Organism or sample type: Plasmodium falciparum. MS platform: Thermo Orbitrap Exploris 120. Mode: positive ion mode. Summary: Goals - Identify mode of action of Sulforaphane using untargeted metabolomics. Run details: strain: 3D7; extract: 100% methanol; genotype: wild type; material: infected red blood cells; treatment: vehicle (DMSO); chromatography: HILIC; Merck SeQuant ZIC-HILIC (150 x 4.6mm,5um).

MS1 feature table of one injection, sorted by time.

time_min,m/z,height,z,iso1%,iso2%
4.01,269.161,2.6e5,-,-,-
4.01,213.095,2.5e5,-,-,-
4.03,89.071,4.7e5,-,-,-
4.03,658.516,3.6e5,-,-,-
4.03,212.088,3.3e5,-,-,-
4.03,689.435,2.6e5,-,-,-
4.03,689.334,2.5e5,-,-,-
4.03,147.113,2.2e5,-,-,-
4.04,128.071,5.2e5,-,-,-
4.04,222.112,4.1e5,-,-,-
4.06,698.256,2.8e5,-,-,-
4.07,625.237,2.2e5,-,-,-
4.09,212.090,2.7e5,-,-,-
4.10,670.980,2.3e5,-,-,-
4.12,183.160,3.0e5,-,-,-
4.12,656.415,2.4e5,-,-,-
4.13,151.096,1.3e6,-,-,-
4.13,168.123,4.1e5,-,-,-
4.13,652.412,2.3e5,-,-,-
4.15,645.508,2.3e5,-,-,-
4.18,636.402,2.6e5,-,-,-
4.18,213.095,2.3e5,-,-,-
4.18,640.705,2.1e5,-,-,-
4.20,72.081,2.3e6,-,-,-
4.20,90.091,2.0e6,-,-,-
4.20,118.123,7.3e5,-,-,-
4.20,113.107,5.2e5,-,-,-
4.21,174.055,5.6e5,-,-,-
4.21,131.118,4.2e5,-,-,-
4.21,676.026,2.6e5,-,-,-
4.23,667.221,2.4e5,-,-,-
4.23,640.805,2.3e5,-,-,-
4.24,654.114,3.1e5,-,-,-
4.26,118.142,2.6e5,-,-,-
4.26,676.227,2.6e5,-,-,-
4.27,206.139,3.3e5,-,-,-
4.30,355.064,4.6e5,1,18,-
4.36,343.198,3.8e5,-,-,-
4.38,213.094,2.2e5,-,-,-
4.40,656.304,2.2e5,-,-,-
4.43,185.128,6.3e5,-,-,-
4.43,760.549,2.1e5,-,-,-
4.44,680.428,2.6e5,-,-,-
4.47,130.086,3.3e5,-,-,-
4.49,671.825,2.2e5,-,-,-
4.52,212.090,3.3e5,-,-,-
4.61,250.051,2.7e5,-,-,-
4.63,748.581,2.3e5,-,-,-
4.67,423.183,4.9e5,-,-,-
4.69,440.251,3.3e5,-,-,-
4.73,234.077,8.2e5,-,-,-
4.73,314.280,7.1e5,-,-,-
4.73,658.416,2.2e5,-,-,-
4.75,636.505,2.1e5,-,-,-
4.86,279.093,2.9e5,-,-,-
4.86,298.097,2.1e5,-,-,-
4.92,79.022,6.1e5,-,-,-
4.93,184.144,2.1e5,-,-,-
4.95,671.623,2.4e5,-,-,-
4.97,74.096,7.4e5,-,-,-
4.98,123.055,9.7e5,-,-,-
5.01,671.825,2.1e5,-,-,-
5.15,952.832,3.7e5,-,-,-
5.18,906.840,2.2e5,-,-,-
5.20,667.421,2.5e5,-,-,-
5.23,860.770,2.4e5,-,-,-
5.24,950.817,6.2e5,-,-,-
5.26,905.836,6.4e5,-,-,-
5.26,836.771,2.6e5,-,-,-
5.27,889.805,2.9e5,-,-,-
5.30,903.821,1.4e6,-,-,-
5.30,259.202,4.4e5,-,-,-
5.30,948.802,3.6e5,-,-,-
5.30,887.790,2.1e5,-,-,-
5.32,891.821,2.8e5,-,-,-
5.33,823.758,2.7e5,-,-,-
5.35,872.770,2.0e6,1,58,-
5.35,848.770,1.4e6,1,60,-
5.35,904.832,1.0e6,-,-,-
5.36,898.786,2.9e6,-,-,-
5.36,924.801,1.9e6,-,-,-
5.36,850.786,1.8e6,1,55,-
5.39,822.755,4.3e5,-,-,-
5.39,863.790,2.8e5,-,-,-
5.41,900.801,2.7e6,-,-,-
5.41,896.770,1.4e6,1,59,-
5.41,926.816,1.0e6,1,64,-
5.41,951.821,4.4e5,-,-,-
5.42,899.789,1.7e6,-,-,-
5.42,888.802,4.1e5,-,-,-
5.42,894.755,2.4e5,1,68,-
5.44,922.786,1.0e6,1,62,-
5.44,870.755,6.7e5,1,62,-
5.44,890.817,4.4e5,-,-,-
5.44,852.793,3.3e5,1,26,-
5.44,920.770,2.7e5,-,-,-
5.46,902.817,2.4e6,-,-,-
5.46,847.758,3.2e5,-,-,-
5.46,949.805,2.4e5,-,-,-
5.49,914.817,2.4e5,1,59,-
5.52,875.789,1.9e6,-,-,-
5.52,901.805,1.7e6,-,-,-
5.52,925.805,1.1e6,-,-,-
5.52,862.786,5.0e5,-,-,-
5.52,864.802,3.0e5,-,-,-
5.52,912.802,2.7e5,-,-,-
5.52,953.837,2.3e5,-,-,-
5.53,886.786,3.2e5,-,-,-
5.55,277.199,3.0e5,-,-,-
5.55,314.220,2.4e5,2,50,-
5.56,846.755,5.0e5,-,-,-
5.61,452.322,4.4e5,-,-,-
5.62,74.060,3.9e5,-,-,-
5.68,276.196,1.6e6,-,-,-
5.68,171.149,7.1e5,-,-,-
5.68,241.155,3.4e5,-,-,-
5.70,365.207,5.4e5,1,24,-
5.70,662.918,2.4e5,-,-,-
5.71,144.982,2.3e6,-,-,-
5.71,257.150,6.2e5,-,-,-
5.71,401.248,2.9e5,-,-,-
5.71,695.326,2.2e5,-,-,-
5.73,88.076,8.2e5,-,-,-
5.73,497.338,6.5e5,-,-,-
5.74,685.032,2.2e5,-,-,-
5.76,400.244,1.3e6,-,-,-
5.76,695.438,2.2e5,-,-,-
5.79,402.268,1.7e6,-,-,-
5.79,79.023,3.8e5,-,-,-
5.79,192.138,2.5e5,-,-,-
5.81,724.678,2.4e5,-,-,-
5.82,813.685,2.7e6,-,-,-
5.82,146.980,1.1e6,-,-,-
5.82,383.218,8.6e5,-,-,-
5.82,79.022,6.0e5,-,-,-
5.82,414.260,3.3e5,-,-,-
5.82,498.341,2.3e5,-,-,-
5.82,681.097,2.2e5,-,-,-
5.84,207.124,9.0e5,-,-,-
5.84,233.915,7.1e5,-,-,-
5.84,235.913,6.3e5,-,-,-
5.84,243.207,3.5e5,-,-,-
5.84,658.817,2.4e5,-,-,-
5.85,198.149,3.9e5,-,-,-
5.85,313.176,3.6e5,-,-,-
5.85,680.831,2.2e5,-,-,-
5.87,75.502,2.3e6,-,-,-
5.87,668.331,2.9e5,-,-,-
5.87,403.271,2.4e5,-,-,-
5.87,256.175,2.3e5,-,-,-
5.88,393.311,6.0e5,-,-,-
5.88,243.170,5.2e5,-,-,-
5.88,788.671,5.1e5,-,-,-
5.88,844.737,2.8e5,-,-,-
5.88,229.191,2.2e5,-,-,-
5.90,814.688,1.5e6,-,-,-
5.90,215.175,9.0e5,-,-,-
5.90,671.314,2.4e5,-,-,-
5.90,734.906,2.3e5,-,-,-
5.91,627.433,7.6e5,1,52,-
5.91,619.479,3.7e5,-,-,-
5.91,695.214,3.2e5,-,-,-
5.91,114.066,2.8e5,-,-,-
5.91,288.144,2.5e5,-,-,-
5.91,187.126,2.4e5,-,-,-
5.91,841.716,2.4e5,1,71,-
5.93,608.386,3.2e5,-,-,-
5.93,312.217,3.0e5,-,-,-
5.93,165.113,2.6e5,-,-,-
5.93,124.087,2.5e5,-,-,-
5.93,174.128,2.4e5,-,-,-
5.94,787.669,9.8e5,-,-,-
5.94,817.707,7.5e5,-,-,-
5.94,441.344,6.9e5,-,-,-
5.94,300.202,4.1e5,-,-,-
5.94,538.385,3.9e5,-,-,-
5.94,769.232,3.2e5,-,-,-
5.96,689.334,1.1e6,-,-,-
5.96,611.185,9.9e5,-,-,-
5.96,524.371,7.7e5,-,-,-
5.96,627.697,7.1e5,-,-,-
5.96,400.342,5.7e5,-,-,-
5.96,114.091,4.7e5,-,-,-
5.96,418.291,3.6e5,-,-,-
5.97,670.868,2.3e6,-,-,-
5.97,671.825,2.0e6,-,-,-
5.97,653.913,1.8e6,2,68,-
5.97,663.220,1.7e6,-,-,-
5.97,680.630,1.6e6,-,-,-
5.97,636.503,1.3e6,-,-,-
5.97,685.233,1.3e6,-,-,-
5.99,636.402,3.2e6,-,-,-
5.99,662.918,2.4e6,-,-,-
5.99,658.516,2.2e6,-,-,-
5.99,641.207,2.1e6,-,-,-
5.99,667.221,2.0e6,-,-,-
5.99,658.617,1.9e6,-,-,-
5.99,667.323,1.9e6,1,69,-
5.99,680.764,1.8e6,-,-,-
5.99,689.535,1.7e6,-,-,-
